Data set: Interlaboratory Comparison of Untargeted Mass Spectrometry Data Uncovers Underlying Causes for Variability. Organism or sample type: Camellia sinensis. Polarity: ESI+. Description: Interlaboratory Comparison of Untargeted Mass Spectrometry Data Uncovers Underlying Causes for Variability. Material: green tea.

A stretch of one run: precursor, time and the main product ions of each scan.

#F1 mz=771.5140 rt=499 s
184.075 100

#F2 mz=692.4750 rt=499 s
184.074 100
185.076 5

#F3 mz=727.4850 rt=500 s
629.398 100

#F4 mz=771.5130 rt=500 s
184.076 100
593.448 41
609.456 40
195.001 26

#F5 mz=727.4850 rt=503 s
184.073 100
567.407 43
133.089 39
689.337 37
711.553 34
469.354 29

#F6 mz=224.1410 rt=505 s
165.055 100
121.065 31
93.070 31
79.055 9
166.054 6
100.113 5
122.070 5
166.066 4
91.055 4
101.951 4
182.959 3
200.954 3
98.960 3
94.073 3
119.052 2
138.971 2

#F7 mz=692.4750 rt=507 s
184.073 100
185.076 7

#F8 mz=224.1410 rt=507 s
165.056 100
93.071 28
121.066 24
166.058 11
79.055 7
100.113 5
91.056 4
122.069 3
119.049 3
138.973 3
77.038 3
58.066 2
101.951 2
102.924 2
167.065 2
60.080 2

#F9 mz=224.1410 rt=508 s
165.055 100
121.065 32
93.070 31
166.060 12
79.054 9
119.052 7
100.112 6
58.063 4
101.950 4
94.074 4
122.064 4
59.062 3
179.131 3
60.082 3
91.052 3

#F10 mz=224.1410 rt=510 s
165.055 100
121.065 29
93.070 26
166.061 9
122.069 7
100.114 7
79.054 6
91.055 4
119.050 4
94.074 4
58.064 3
101.951 3
60.081 3
207.036 3
182.964 2
137.966 2

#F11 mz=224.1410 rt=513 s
165.055 100
93.071 37
121.066 28
166.058 12
100.114 7
99.971 4
91.055 4
58.065 4
79.054 4
60.083 3
94.074 3
101.948 3
137.966 3
122.070 2
119.052 2
141.937 2

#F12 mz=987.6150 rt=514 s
985.575 100

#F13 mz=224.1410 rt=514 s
165.056 100
121.065 26
93.071 25
166.060 9
79.054 9
119.052 7
101.949 4
138.968 3
95.082 2
137.968 2
91.054 2
60.081 2

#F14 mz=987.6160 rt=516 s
985.572 100

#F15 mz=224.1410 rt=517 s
165.055 100
121.066 41
93.070 34
79.055 7
166.057 6
207.033 5
122.069 4
180.177 4
91.057 3
58.064 3
182.959 3
178.122 3
101.951 3
99.969 3
127.088 2
138.972 2
119.051 2

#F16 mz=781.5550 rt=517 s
184.074 100
603.463 19
525.369 12
587.482 12
521.394 11
732.505 10
313.272 10
357.155 10
765.497 10
491.116 8
423.209 8
599.501 8
621.511 7
301.164 7
623.429 7
240.234 7
339.158 7
481.336 7
766.496 7
371.159 7
554.294 6
723.498 6
398.760 6
737.018 6

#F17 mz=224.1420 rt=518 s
165.055 100
93.070 43
121.066 32
79.055 9
166.057 9
100.114 6
91.055 5
58.065 5
94.074 4
119.047 4
122.067 4
60.081 3
101.952 3
137.962 2
95.084 2

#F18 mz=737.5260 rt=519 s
371.164 100
184.074 39
688.445 29
689.454 12
599.506 11
372.166 11
481.348 10
441.295 10
596.475 9
373.174 7

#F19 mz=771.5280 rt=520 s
609.450 100
610.454 49
611.460 13
591.439 7
184.073 5
753.491 4
612.462 4
517.401 3
735.480 3
592.438 2
595.471 2
607.436 2

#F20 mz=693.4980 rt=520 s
184.072 100
517.384 25
371.167 20
335.259 11
475.341 8
259.206 8
501.357 7
185.080 7
533.381 7
305.248 6
515.307 6
514.404 5
500.380 5

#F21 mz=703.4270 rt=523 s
184.075 100
185.079 12
372.099 9
519.290 9
371.103 9
371.163 7
425.337 7
415.281 7
355.068 6
89.060 6
356.061 6
609.457 5
688.449 5
425.217 4
291.229 4
198.147 4

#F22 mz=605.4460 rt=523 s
379.281 100
591.443 55
371.165 41
380.288 28
313.269 25
275.201 21
277.219 16
535.405 11
351.258 11
573.428 11
553.429 10
381.272 9
313.284 9
587.463 9
229.141 9
588.483 9
589.474 8
372.166 8

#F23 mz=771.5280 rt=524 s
609.450 100
610.455 50
611.460 14
425.216 14
371.164 10
184.073 9
195.001 4
612.465 4
753.504 4
595.476 4
592.438 3
372.159 3
591.438 3
755.586 3
177.108 3
609.388 3
736.490 3
426.220 3
754.474 2
349.237 2
89.059 2
743.878 2
607.443 2
600.384 2
642.290 2
575.510 2

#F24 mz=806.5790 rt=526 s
184.075 100
788.542 18
690.468 13
790.555 12
792.504 8
789.553 7
770.528 6
772.552 5
425.218 5
691.481 5
791.555 4
405.256 4
730.500 3
185.083 3
791.596 3
408.241 3
787.543 3
335.259 3
467.372 2
409.252 2
185.072 2
650.437 2

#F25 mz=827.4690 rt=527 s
425.215 100
426.218 24
184.073 6
427.218 4

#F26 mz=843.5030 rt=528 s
425.216 100
184.076 40
426.214 16
427.222 7
443.234 7
658.590 6
313.274 5
828.537 5
657.585 5
603.453 5
811.547 5
273.182 5
227.128 4
575.500 4
441.292 4
332.165 4
133.089 4
89.058 3
575.696 3
681.410 3
829.566 3
799.455 3
627.468 3
835.627 3
758.427 3
441.170 3
585.439 3
374.060 3
826.530 3
426.153 3
810.510 3
539.284 3
600.414 2
683.610 2
519.345 2

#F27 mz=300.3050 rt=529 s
283.263 100
62.061 81
282.280 33
109.101 20
284.268 19
212.234 15
240.231 15
95.088 12
97.102 10
123.117 10
81.069 10
83.086 9
85.101 8
239.232 6
71.085 6
91.053 6
164.930 5
221.225 5
239.247 4
57.070 4
282.246 4
240.264 4
139.150 4
258.288 3
114.136 3
173.065 3
155.114 3
157.101 3
121.106 2
282.062 2
241.276 2

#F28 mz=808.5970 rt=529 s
184.074 100
790.561 30
690.470 29
791.562 16
772.551 16
691.475 10
773.549 8
185.076 6
772.523 5
792.559 5
794.548 3
692.468 3
793.562 2
792.516 2

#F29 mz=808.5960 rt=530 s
184.074 100
790.556 33
690.470 24
772.545 13
791.561 13
691.473 10
773.549 7
794.533 7
185.075 6
650.437 5
792.570 3
692.477 3
792.507 3
511.207 3
651.442 3
754.530 2

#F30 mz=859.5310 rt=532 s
859.534 100
184.074 17
511.212 16
441.293 8
603.514 7
442.292 5
313.272 5
512.208 4
389.125 4
177.112 4
601.447 3
283.011 3
302.374 3
372.346 3
585.394 3
275.206 3
843.463 3
545.410 2
521.287 2
344.149 2
512.229 2
89.064 2
569.387 2
443.144 2
423.002 2
801.436 2

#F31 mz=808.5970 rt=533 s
184.074 100
790.559 32
791.561 18
650.440 17
772.545 16
690.471 15
794.532 9
773.554 8
651.440 8
691.472 7
792.563 6
185.076 5
754.541 3
692.472 2
774.554 2
755.543 2

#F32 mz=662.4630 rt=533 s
184.074 100
185.077 7

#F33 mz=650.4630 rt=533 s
184.074 100
185.076 7

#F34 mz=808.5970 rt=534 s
184.074 100
790.558 37
650.439 23
791.561 19
690.471 17
772.548 17
794.533 11
651.439 9
773.551 8
185.077 6
691.472 6
792.563 4
754.541 3

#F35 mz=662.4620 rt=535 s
184.074 100
185.077 5

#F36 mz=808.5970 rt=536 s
184.074 100
790.559 30
650.440 26
791.562 16
794.532 15
772.547 12
651.442 10
690.470 9
185.078 8
773.554 6
691.471 5
792.555 5
754.534 4

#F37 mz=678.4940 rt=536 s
184.074 100
185.079 5

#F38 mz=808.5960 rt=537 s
184.074 100
650.437 28
790.557 28
794.533 22
772.542 13
791.559 13
651.444 10
792.557 6
690.471 6
773.553 6
185.079 5
754.530 4
652.442 3
691.469 3
793.517 2

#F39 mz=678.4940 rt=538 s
184.075 100
185.078 7
483.363 3

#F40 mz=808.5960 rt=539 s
184.074 100
650.440 36
790.557 35
791.563 16
794.530 16
651.443 13
772.549 11
773.552 7
185.078 5
754.533 5
792.568 4
690.474 4
792.521 3
335.256 3
531.410 3
774.551 2
